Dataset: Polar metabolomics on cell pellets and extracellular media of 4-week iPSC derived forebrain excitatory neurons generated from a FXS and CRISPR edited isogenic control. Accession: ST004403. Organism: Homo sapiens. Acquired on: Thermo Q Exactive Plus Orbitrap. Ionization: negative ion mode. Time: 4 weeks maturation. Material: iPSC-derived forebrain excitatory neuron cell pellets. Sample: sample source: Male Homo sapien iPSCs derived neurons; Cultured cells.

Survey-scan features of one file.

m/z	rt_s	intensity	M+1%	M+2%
188.046	978	2.7e5	-	-
215.057	978	2.6e5	-	-
119.035	978	2.5e5	-	-
174.030	978	2.4e5	-	-
186.041	978	2.3e5	-	-
259.095	978	2.3e5	-	-
145.040	978	2.1e5	-	-
141.020	978	2.1e5	-	-
171.030	978	2.1e5	-	-
192.041	978	1.9e5	-	-
204.077	978	1.9e5	-	-
235.084	978	1.9e5	-	-
197.057	978	1.9e5	-	-
137.071	978	1.9e5	-	-
131.043	978	1.8e5	-	-
187.073	978	1.8e5	-	-
206.057	978	1.8e5	-	-
238.073	978	1.7e5	-	-
181.051	978	1.7e5	-	-
83.013	982	1.7e5	-	-
195.052	985	2.1e5	-	-
